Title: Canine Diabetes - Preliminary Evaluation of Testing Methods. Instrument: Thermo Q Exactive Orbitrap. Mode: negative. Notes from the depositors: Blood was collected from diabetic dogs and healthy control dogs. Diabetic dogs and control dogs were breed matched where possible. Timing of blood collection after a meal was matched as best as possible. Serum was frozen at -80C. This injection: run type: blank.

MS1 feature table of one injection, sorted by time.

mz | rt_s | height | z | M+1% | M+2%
260.8974 | 324 | 1.9e4 | - | - | -
424.9199 | 324 | 2.6e4 | - | - | -
156.9625 | 324 | 2.5e4 | - | - | -
208.9468 | 325 | 2.3e4 | - | - | -
88.9001 | 325 | 2.9e4 | - | - | -
186.9171 | 325 | 2.1e4 | - | - | -
144.9775 | 325 | 1.9e4 | - | - | -
170.9415 | 326 | 2.0e4 | - | - | -
89.0748 | 327 | 2.9e4 | - | - | -
88.8992 | 327 | 2.7e4 | - | - | -
330.9228 | 327 | 2.2e4 | - | - | -
205.8395 | 327 | 2.0e4 | - | - | -
302.8979 | 327 | 1.9e4 | - | - | -
227.9003 | 328 | 1.9e4 | - | - | -
117.9863 | 329 | 1.2e5 | - | - | -
99.0083 | 329 | 2.4e4 | - | - | -
188.9328 | 330 | 2.1e4 | - | - | -
221.9407 | 330 | 4.6e4 | - | - | -
144.9774 | 332 | 2.4e4 | - | - | -
176.9358 | 333 | 4.0e4 | - | - | -
128.0353 | 333 | 2.1e4 | - | - | -
88.8990 | 334 | 3.2e4 | - | - | -
89.0750 | 334 | 3.1e4 | - | - | -
180.9989 | 334 | 2.7e4 | - | - | -
231.9315 | 334 | 2.3e4 | - | - | -
162.9883 | 334 | 2.2e4 | - | - | -
94.9945 | 334 | 2.3e4 | - | - | -
156.9626 | 336 | 2.3e4 | - | - | -
170.9415 | 338 | 1.9e4 | - | - | -
207.8366 | 338 | 2.2e4 | - | - | -
89.0769 | 339 | 2.1e4 | - | - | -
88.8995 | 339 | 4.3e4 | - | - | -
290.9482 | 340 | 2.0e4 | - | - | -
89.0746 | 340 | 4.0e4 | - | - | -
206.9725 | 341 | 2.2e4 | - | - | -
100.9879 | 342 | 8.7e4 | - | - | -
111.9733 | 342 | 2.3e4 | - | - | -
178.9778 | 343 | 2.3e4 | - | - | -
286.9332 | 346 | 1.9e4 | - | - | -
88.8992 | 347 | 3.3e4 | - | - | -
89.0749 | 347 | 4.2e4 | - | - | -
182.8964 | 347 | 2.3e4 | - | - | -
88.9002 | 348 | 3.5e4 | - | - | -
144.9916 | 348 | 2.0e4 | - | - | -
92.0251 | 348 | 5.5e4 | - | - | -
91.0258 | 348 | 3.0e4 | - | - | -
93.0075 | 349 | 9.1e4 | - | - | -
83.0245 | 349 | 1.1e5 | - | - | -
90.9810 | 349 | 2.9e4 | - | - | -
256.9551 | 349 | 2.1e4 | - | - | -
286.9332 | 350 | 2.0e4 | - | - | -
100.9879 | 350 | 7.7e4 | - | - | -
144.9440 | 350 | 1.9e4 | - | - | -
157.9786 | 352 | 2.2e4 | - | - | -
92.0250 | 353 | 9.5e4 | - | - | -
170.9417 | 353 | 1.9e4 | - | - | -
92.9743 | 354 | 4.5e4 | - | - | -
89.0755 | 354 | 2.5e4 | - | - | -
101.0071 | 354 | 4.6e4 | - | - | -
256.9003 | 354 | 2.4e4 | - | - | -
246.9704 | 354 | 2.0e4 | - | - | -
189.9992 | 355 | 4.2e4 | - | - | -
91.0273 | 355 | 2.0e4 | - | - | -
90.9801 | 359 | 3.0e4 | - | - | -
92.0250 | 359 | 1.1e5 | - | - | -
206.9724 | 360 | 2.3e4 | - | - | -
92.0250 | 361 | 1.1e5 | - | - | -
149.0090 | 362 | 3.9e4 | - | - | -
330.9230 | 362 | 1.9e4 | - | - | -
89.0751 | 363 | 2.1e4 | - | - | -
100.9879 | 364 | 5.0e4 | - | - | -
127.9991 | 364 | 3.3e4 | - | - | -
115.9989 | 366 | 4.8e4 | - | - | -
174.0042 | 366 | 3.2e4 | - | - | -
92.0249 | 366 | 1.3e5 | - | - | -
88.9655 | 367 | 1.3e5 | - | - | -
201.0150 | 368 | 4.5e4 | - | - | -
155.0098 | 368 | 4.6e4 | - | - | -
91.0260 | 368 | 2.9e4 | - | - | -
115.0148 | 369 | 4.1e4 | - | - | -
144.9435 | 369 | 1.9e4 | - | - | -
185.0202 | 370 | 2.3e4 | - | - | -
148.0251 | 370 | 7.5e4 | - | - | -
146.0096 | 371 | 5.6e4 | - | - | -
158.0093 | 371 | 4.6e4 | - | - | -
86.0072 | 371 | 3.2e4 | - | - | -
103.0146 | 372 | 9.8e4 | - | - | -
231.9552 | 372 | 3.2e4 | - | - | -
160.0250 | 372 | 3.1e4 | - | - | -
211.9810 | 372 | 2.6e4 | - | - | -
97.0039 | 373 | 4.0e4 | - | - | -
100.9880 | 373 | 3.6e4 | - | - | -
146.9465 | 373 | 1.1e5 | - | - | -
231.0256 | 374 | 3.0e4 | - | - | -
88.9656 | 376 | 1.2e5 | - | - | -
112.0039 | 376 | 8.9e4 | - | - | -
99.0196 | 377 | 8.8e4 | - | - | -
132.0302 | 377 | 8.6e4 | - | - | -
215.0309 | 377 | 2.2e4 | - | - | -
99.0197 | 378 | 1.1e5 | - | - | -
117.0193 | 378 | 3.2e4 | - | - | -
156.9625 | 379 | 2.4e4 | - | - | -
90.9802 | 381 | 3.1e4 | - | - | -
184.9702 | 383 | 2.8e4 | - | - | -
74.0241 | 383 | 1.9e4 | - | - | -
224.9626 | 384 | 3.8e4 | - | - | -
105.0190 | 386 | 1.9e4 | - | - | -
118.0145 | 386 | 1.2e5 | - | - | -
198.9362 | 386 | 1.1e5 | - | - | -
139.0149 | 386 | 4.6e4 | - | - | -
93.0074 | 386 | 8.4e4 | - | - | -
88.9654 | 388 | 8.0e4 | - | - | -
90.9801 | 388 | 2.9e4 | - | - | -
112.9988 | 389 | 1.2e5 | - | - | -
286.9332 | 389 | 2.2e4 | - | - | -
136.9323 | 390 | 3.0e4 | - | - | -
142.0145 | 390 | 5.3e4 | - | - | -
169.0254 | 390 | 7.0e4 | - | - | -
183.0409 | 390 | 2.2e4 | - | - | -
99.0197 | 391 | 1.1e5 | - | - | -
138.0308 | 391 | 5.5e4 | - | - | -
86.0243 | 392 | 5.2e4 | - | - | -
171.0411 | 392 | 6.4e4 | - | - | -
157.0253 | 393 | 8.6e4 | - | - | -
126.0197 | 393 | 5.3e4 | - | - | -
208.9169 | 393 | 4.0e4 | - | - | -
148.9437 | 393 | 4.0e4 | - | - | -
99.0196 | 393 | 9.9e4 | - | - | -
84.9903 | 394 | 1.3e5 | - | - | -
90.9804 | 394 | 3.0e4 | - | - | -
99.0197 | 395 | 1.1e5 | - | - | -
102.0194 | 395 | 8.5e4 | - | - | -
187.0359 | 395 | 4.8e4 | - | - | -
89.0101 | 398 | 7.5e4 | - | - | -
205.8395 | 399 | 1.9e4 | - | - | -
159.0410 | 399 | 3.1e4 | - | - | -
96.0087 | 401 | 6.8e4 | - | - | -
226.0468 | 402 | 2.1e4 | - | - | -
112.0151 | 402 | 1.9e4 | - | - | -
90.9803 | 402 | 2.9e4 | - | - | -
199.9811 | 402 | 3.6e4 | - | - | -
129.0306 | 403 | 6.2e4 | - | - | -
95.0246 | 403 | 4.2e4 | - | - | -
206.9725 | 403 | 2.6e4 | - | - | -
116.0352 | 403 | 7.1e4 | - | - | -
155.9914 | 403 | 4.7e4 | - | - | -
242.0417 | 403 | 2.9e4 | - | - | -
91.0295 | 403 | 2.3e4 | - | - | -
96.0087 | 403 | 6.6e4 | - | - | -
153.0305 | 403 | 5.6e4 | - | - | -
144.0301 | 403 | 5.2e4 | - | - | -
210.0519 | 403 | 1.9e4 | - | - | -
99.0197 | 404 | 1.2e5 | - | - | -
113.0355 | 404 | 1.2e5 | - | - | -
99.0085 | 404 | 3.1e4 | - | - | -
100.0400 | 405 | 2.5e4 | - | - | -
127.0150 | 405 | 8.8e4 | - | - | -
87.0196 | 406 | 2.0e4 | - | - | -
88.9655 | 407 | 6.2e4 | - | - | -
123.0200 | 407 | 7.7e4 | - | - | -
96.0087 | 407 | 7.1e4 | - | - | -
143.0461 | 407 | 4.2e4 | - | - | -
91.0292 | 407 | 2.4e4 | - | - | -
110.0246 | 408 | 4.0e4 | - | - | -
145.0254 | 408 | 2.7e4 | - | - | -
111.0199 | 408 | 8.8e4 | - | - | -
91.0295 | 409 | 2.4e4 | - | - | -
92.9276 | 409 | 5.0e4 | - | - | -
90.9802 | 410 | 3.2e4 | - | - | -
93.0073 | 411 | 8.6e4 | - | - | -
99.0196 | 412 | 1.0e5 | - | - | -
96.0087 | 412 | 5.9e4 | - | - | -
99.0197 | 413 | 1.1e5 | - | - | -
137.0356 | 413 | 6.7e4 | - | - | -
95.0247 | 413 | 5.0e4 | - | - | -
168.0414 | 413 | 3.5e4 | - | - | -
89.0101 | 414 | 5.4e4 | - | - | -
96.0087 | 415 | 6.8e4 | - | - | -
108.0201 | 415 | 5.7e4 | - | - | -
97.0403 | 416 | 5.4e4 | - | - | -
90.9806 | 416 | 2.9e4 | - | - | -
198.0518 | 416 | 2.1e4 | - | - | -
170.0570 | 416 | 2.3e4 | - | - | -
170.8332 | 416 | 2.5e4 | - | - | -
88.9655 | 419 | 4.8e4 | - | - | -
90.9801 | 419 | 3.0e4 | - | - | -
156.0414 | 420 | 2.9e4 | - | - | -
99.0196 | 421 | 9.1e4 | - | - | -
84.9903 | 422 | 9.5e4 | - | - | -
121.0407 | 423 | 3.4e4 | - | - | -
112.0403 | 423 | 2.0e4 | - | - | -
158.8466 | 424 | 4.2e4 | - | - | -
127.0513 | 425 | 6.2e4 | - | - | -
128.0353 | 425 | 4.1e4 | - | - | -
126.9048 | 425 | 1.9e4 | - | - | -
96.0087 | 427 | 6.2e4 | - | - | -
99.0197 | 428 | 1.0e5 | - | - | -
101.0242 | 428 | 4.9e4 | - | - | -
84.0279 | 428 | 3.3e4 | - | - | -
139.0512 | 428 | 1.9e4 | - | - | -
